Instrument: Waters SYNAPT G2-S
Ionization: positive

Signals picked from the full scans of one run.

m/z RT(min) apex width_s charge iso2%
368.259 8.73 2.9e3 4 - -
688.520 8.73 2.6e3 4 1 -
328.267 8.73 2.1e3 4 - -
352.286 8.73 2.0e3 5 - -
600.468 8.74 6.8e3 3 1 -
644.494 8.74 3.3e3 4 - -
659.481 8.74 1.6e3 7 2 -
983.703 8.74 1.4e3 9 - -
708.562 8.74 8.9e2 8 1 -
483.406 8.74 8.7e2 18 - -
556.441 8.76 1.0e4 5 1 -
413.266 8.76 7.5e2 36 - -
468.390 8.78 1.5e4 5 1 -
512.415 8.78 1.2e4 5 1 -
407.337 8.78 8.4e3 4 - -
297.240 8.78 5.5e3 5 - -
424.363 8.78 4.4e3 4 - -
341.267 8.78 2.5e3 4 - -
637.466 8.78 1.6e3 6 2 -
737.262 8.78 1.0e3 5 - -
422.356 8.78 7.2e2 16 - -
177.112 8.78 6.5e2 11 - -
314.342 8.78 6.2e2 9 - -
363.310 8.81 7.8e3 5 - -
708.595 8.81 1.3e3 46 - -
195.123 8.81 1.2e3 6 - -
615.455 8.82 2.6e3 6 2 -
369.384 8.82 7.8e2 5 - -
1001.704 8.84 1.8e3 14 - -
269.100 8.86 3.7e4 4 1 -
886.610 8.86 7.3e2 5 - -
681.578 8.87 4.1e3 44 1 -
593.441 8.87 2.9e3 6 2 -
512.913 8.87 9.4e2 29 - -
420.345 8.87 8.8e2 4 - -
842.582 8.87 8.3e2 5 - -
425.411 8.87 7.9e2 10 - -
360.363 8.89 7.4e4 5 1 3
677.582 8.89 2.5e3 36 1 -
268.300 8.89 2.3e3 5 - -
988.761 8.89 1.8e3 8 - -
922.768 8.89 1.2e3 15 - -
798.555 8.89 9.8e2 5 - -
625.551 8.89 6.9e2 25 1 -
693.530 8.89 6.1e2 31 - -
571.428 8.91 3.0e3 5 2 -
754.532 8.91 1.6e3 5 - -
1001.754 8.91 1.1e3 10 - -
651.567 8.93 9.6e3 33 - -
730.569 8.93 1.4e3 4 1 -
710.507 8.93 1.3e3 9 1 -
653.574 8.93 1.2e3 33 - -
1045.741 8.93 9.1e2 8 - -
820.564 8.93 7.2e2 13 - -
1016.740 8.93 6.4e2 9 - -
311.256 8.94 3.3e3 6 - -
768.549 8.94 1.1e3 8 - -
496.421 8.94 8.4e2 7 - -
430.389 8.96 1.6e4 5 1 -
368.425 8.96 3.4e3 12 1 -
161.060 8.96 3.3e3 4 - -
311.295 8.96 2.3e3 9 - -
680.490 8.96 1.7e3 14 1 -
549.917 8.96 1.7e3 5 - -
133.064 8.96 1.4e3 5 - -
990.780 8.96 1.1e3 11 - -
812.577 8.96 7.5e2 5 - -
834.617 8.96 7.2e2 12 - -
666.481 8.96 6.3e2 4 - -
746.562 8.98 2.3e3 5 1 -
680.496 8.98 2.2e3 5 1 -
790.587 8.98 1.8e3 6 - -
724.521 8.98 1.5e3 8 1 -
972.659 8.98 1.5e3 16 - -
636.468 8.98 1.4e3 5 - -
997.779 8.98 1.3e3 6 - -
540.447 8.98 1.2e3 5 - -
1025.818 8.98 8.0e2 10 - -
505.182 8.98 6.5e2 49 - -
702.535 8.99 3.4e3 5 - -
527.402 8.99 2.1e3 7 2 -
688.487 8.99 1.8e3 8 - -
584.473 8.99 1.4e3 7 - -
518.890 8.99 9.6e2 4 - -
517.428 8.99 7.5e2 26 - -
462.291 8.99 7.2e2 50 - -
592.441 8.99 7.1e2 8 - -
966.789 9.01 4.4e3 10 - -
652.570 9.01 4.1e3 35 - -
658.510 9.01 3.6e3 4 1 -
987.766 9.01 3.6e3 11 - -
953.741 9.01 1.2e3 7 - -
962.744 9.01 9.1e2 9 - -
992.746 9.01 8.7e2 10 - -
1020.793 9.01 7.7e2 11 - -
570.458 9.03 5.8e3 4 1 -
614.484 9.03 4.5e3 6 1 -
256.264 9.03 2.9e3 3 - -
1008.797 9.03 2.3e3 8 - -
442.301 9.03 1.5e3 20 - -
1000.754 9.03 1.5e3 7 - -
505.389 9.03 1.5e3 5 - -
369.348 9.03 1.3e3 7 - -
526.431 9.05 8.0e3 4 1 -
968.724 9.05 1.3e3 7 - -
939.758 9.05 1.3e3 6 - -
428.373 9.05 9.9e2 6 - -
594.370 9.05 6.5e2 25 - -
544.457 9.06 2.9e4 10 1 7
896.465 9.06 1.0e4 3 1 -
377.326 9.06 8.3e3 4 1 -
421.352 9.06 7.2e3 4 - -
482.405 9.06 6.1e3 4 1 -
236.167 9.06 5.4e3 4 - -
438.379 9.06 3.7e3 5 - -
606.467 9.06 2.5e3 9 2 -
333.300 9.06 2.2e3 7 - -
465.379 9.06 2.2e3 3 - -
1075.839 9.06 2.0e3 9 1 36
664.534 9.06 2.0e3 6 - -
151.097 9.06 1.5e3 12 - -
133.086 9.06 1.4e3 10 - -
967.745 9.06 9.5e2 7 - -
1020.771 9.06 9.2e2 8 - -
600.471 9.06 8.6e2 20 - -
997.805 9.06 8.5e2 16 - -
556.442 9.06 7.9e2 23 - -
598.455 9.06 6.3e2 12 - -
565.386 9.08 2.4e4 10 1 14
549.413 9.08 2.1e4 11 1 8
355.284 9.08 1.5e4 11 1 -
312.363 9.08 7.4e3 7 1 -
707.593 9.08 2.6e3 45 - -
953.729 9.08 1.2e3 8 - -
1032.803 9.08 8.9e2 9 - -
557.410 9.08 7.8e2 28 - -
689.528 9.08 7.1e2 28 - -
720.543 9.08 6.7e2 4 - -
488.394 9.08 6.5e2 7 - -
682.179 9.08 6.1e2 27 - -
383.316 9.10 7.6e3 11 1 -
961.754 9.10 3.4e3 69 - -
400.379 9.10 3.3e3 7 1 -
533.439 9.10 2.2e3 12 1 -
1010.796 9.10 1.5e3 7 - -
882.688 9.10 1.4e3 24 1 -
926.721 9.10 1.2e3 36 - -
678.590 9.10 1.0e3 10 - -
1091.811 9.10 7.1e2 6 - -
967.724 9.11 1.4e3 16 1 -
673.548 9.11 1.3e3 29 - -
282.279 9.11 1.1e3 49 - -
709.601 9.11 7.9e2 27 - -
925.716 9.11 7.8e2 16 - -
631.493 9.11 7.3e2 10 - -
441.297 9.14 4.9e3 25 - -
961.730 9.14 1.6e3 12 - -
469.329 9.14 1.4e3 9 - -
419.315 9.14 1.4e3 14 - -
1010.789 9.14 1.2e3 44 1 103
149.023 9.14 1.0e3 7 - -
643.516 9.14 9.3e2 12 - -
1047.752 9.14 8.4e2 26 - -
945.740 9.14 6.7e2 13 - -
952.735 9.16 3.3e3 35 - -
457.271 9.16 2.6e3 31 1 -
447.403 9.16 1.5e3 4 - -
1024.796 9.16 1.2e3 32 - -
997.818 9.16 1.0e3 21 - -
1004.725 9.16 8.9e2 21 1 -
944.701 9.16 8.7e2 9 - -
1017.741 9.16 8.7e2 15 - -
535.252 9.16 7.3e2 22 - -
493.349 9.16 6.5e2 25 - -
327.078 9.16 6.1e2 22 - -
816.641 9.18 1.9e3 5 - -
1045.744 9.18 1.5e3 31 - -
1001.768 9.18 1.5e3 5 1 -
988.726 9.18 1.1e3 11 - -
928.732 9.18 9.3e2 17 1 -
839.667 9.18 8.7e2 25 - -
703.553 9.18 7.5e2 17 - -
669.459 9.18 6.8e2 10 - -
325.271 9.19 1.3e3 4 - -
425.324 9.19 1.3e3 25 - -
733.494 9.19 7.8e2 11 - -
967.736 9.19 7.7e2 20 - -
280.097 9.19 6.1e2 39 - -
355.070 9.21 1.9e3 7 - -
960.715 9.21 1.7e3 21 1 -
772.615 9.21 1.6e3 5 - -
832.601 9.21 1.5e3 10 - -
780.593 9.21 9.2e2 21 - -
1032.783 9.21 8.0e2 9 - -
1018.711 9.21 7.9e2 7 - -
612.558 9.21 7.5e2 16 - -
633.506 9.21 6.7e2 9 - -
983.718 9.23 1.2e4 47 1 -
788.574 9.23 2.5e3 7 1 -
804.605 9.23 2.3e3 5 - -
